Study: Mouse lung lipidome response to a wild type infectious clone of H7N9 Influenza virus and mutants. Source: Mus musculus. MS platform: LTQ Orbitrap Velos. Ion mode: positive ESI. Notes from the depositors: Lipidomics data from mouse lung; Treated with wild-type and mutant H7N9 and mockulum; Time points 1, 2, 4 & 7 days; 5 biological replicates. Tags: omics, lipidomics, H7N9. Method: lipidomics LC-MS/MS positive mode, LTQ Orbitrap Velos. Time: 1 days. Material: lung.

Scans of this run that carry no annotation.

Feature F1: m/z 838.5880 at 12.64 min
strong (>30%): 653.6332 793.5795
medium (5-30%): 291.2136 335.2245
weak (<5%): 749.5609 794.5640

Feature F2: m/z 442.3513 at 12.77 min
strong (>30%): 144.8505 239.1357 383.2770 397.2773
medium (5-30%): 221.1848 245.1834 263.1991 271.0912 379.2909 424.3069

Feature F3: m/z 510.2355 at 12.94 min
strong (>30%): 331.1295 387.1922 433.1526 465.1786
medium (5-30%): 184.0726 369.1816 377.0903 409.1164
weak (<5%): 104.1068

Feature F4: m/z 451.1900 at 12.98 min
strong (>30%): 117.0096 118.0129 147.0199 165.0303 243.0171 244.0206 245.0215 395.1002 419.1635
medium (5-30%): 119.0137

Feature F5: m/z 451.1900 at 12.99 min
strong (>30%): 242.9655 243.9798 244.9938 395.0873 419.1956
medium (5-30%): 146.9881 433.2577 434.1163
weak (<5%): 406.3034 432.4655

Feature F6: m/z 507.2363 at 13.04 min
strong (>30%): 195.1196 383.3365 415.0128 447.2242 449.3217 462.3195 488.3757 489.2420 490.3037 498.9312

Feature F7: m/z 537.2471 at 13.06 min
strong (>30%): 149.0443 184.0726 281.0504 282.0509 299.0610 300.0612 345.9753
medium (5-30%): 344.9753 416.0359 419.8508

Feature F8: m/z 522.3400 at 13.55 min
strong (>30%): 503.3412 504.3217
medium (5-30%): 184.0017 185.0058 185.9993
weak (<5%): 502.3633 505.2389

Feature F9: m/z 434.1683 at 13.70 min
strong (>30%): 388.9992
medium (5-30%): 297.0306 322.8800 371.1035 416.3641

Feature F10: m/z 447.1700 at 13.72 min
strong (>30%): 335.1185 391.0727
medium (5-30%): 215.0901 222.9593 241.0472 258.9712 271.1817 279.0674 289.0800 431.0911

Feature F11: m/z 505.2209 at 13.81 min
strong (>30%): 445.2609
medium (5-30%): 138.1071 157.8265 163.0139 228.1559 275.0252 298.9364 356.8063 364.2812

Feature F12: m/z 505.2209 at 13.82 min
strong (>30%): 487.3303 488.3333
medium (5-30%): 364.4219 445.2932 460.2515 486.4178
weak (<5%): 362.3175 444.3090 447.2674 489.4232

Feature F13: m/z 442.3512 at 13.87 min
strong (>30%): 397.2379
medium (5-30%): 239.1499 270.2272 271.1002 315.2543 316.2336 379.3550 383.2570 424.2448 425.3672

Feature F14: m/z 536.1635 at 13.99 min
strong (>30%): 149.0442 184.0724 281.0500 299.0605 344.9749
medium (5-30%): 104.1066 167.0547 221.0833 359.0269 415.0350

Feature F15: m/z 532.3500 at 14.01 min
strong (>30%): 375.1706 431.2332
medium (5-30%): 133.0854 184.0725 319.1080 487.2948
weak (<5%): 165.0906 292.2333

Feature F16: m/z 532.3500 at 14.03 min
strong (>30%): 487.3259
medium (5-30%): 391.3392 431.2379 486.4533
weak (<5%): 360.2092 361.2723 487.9980 514.3325

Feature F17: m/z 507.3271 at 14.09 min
strong (>30%): 366.3765 462.4428 489.3882
medium (5-30%): 342.2313 365.3138 409.3180 444.3909 447.3396 465.1569 490.4587

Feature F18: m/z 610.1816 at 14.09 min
strong (>30%): 285.0085 355.0687
medium (5-30%): 149.0443 184.0725 221.0835 239.0939 281.0504 299.0608 400.9839 415.0347

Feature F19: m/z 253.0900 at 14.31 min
strong (>30%): 195.0550 210.9986 235.1457
medium (5-30%): 169.0488 193.1081 197.1961 207.1751 217.2266 225.2332
weak (<5%): 236.2620

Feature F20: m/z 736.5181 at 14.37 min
strong (>30%): 133.0854 184.0723 261.2202 305.2463
medium (5-30%): 121.0642 131.0699 147.0800 149.0955 165.0904 177.1115

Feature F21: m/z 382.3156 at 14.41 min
strong (>30%): 103.1378 175.0965 337.2549 364.2766
medium (5-30%): 319.3391 322.0786 336.2969 347.2997 365.2497
weak (<5%): 373.4609

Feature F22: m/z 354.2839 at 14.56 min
strong (>30%): 103.0345 175.0926 337.2441
medium (5-30%): 309.1617 336.2775
weak (<5%): 266.9814

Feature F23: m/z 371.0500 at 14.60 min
strong (>30%): 259.1081 328.9665 355.0616
medium (5-30%): 128.9638 147.0566 195.0265 241.2103 283.0339 353.2239 354.3016

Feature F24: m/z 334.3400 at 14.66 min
strong (>30%): 334.3368
medium (5-30%): 119.0852 120.0884 121.0918 213.2397
weak (<5%): 212.2363 214.2427 215.2553 216.2592

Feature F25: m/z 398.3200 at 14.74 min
strong (>30%): 227.0546 271.1047 272.1027 339.2520 353.2139
medium (5-30%): 292.2129 299.0761 340.2768 380.2769 381.3160

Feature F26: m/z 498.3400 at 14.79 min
strong (>30%): 184.0724 185.0761 186.0768
medium (5-30%): 498.3430
weak (<5%): 104.1066 480.3334

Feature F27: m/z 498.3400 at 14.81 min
strong (>30%): 184.0304 185.0089 480.3443
medium (5-30%): 186.0372 435.3510 443.1401 481.3421
weak (<5%): 453.4730 478.4140

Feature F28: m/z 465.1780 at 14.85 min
strong (>30%): 387.1636 433.1495
medium (5-30%): 409.1096 447.3945 448.1410
weak (<5%): 331.0982 377.1023 405.2684 420.3661 434.1714

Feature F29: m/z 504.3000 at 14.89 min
strong (>30%): 363.2930
medium (5-30%): 486.3575 487.3297

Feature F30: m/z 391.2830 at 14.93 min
strong (>30%): 113.0505 148.9635 279.0787
medium (5-30%): 166.9396 261.0513 373.2843
weak (<5%): 346.2869
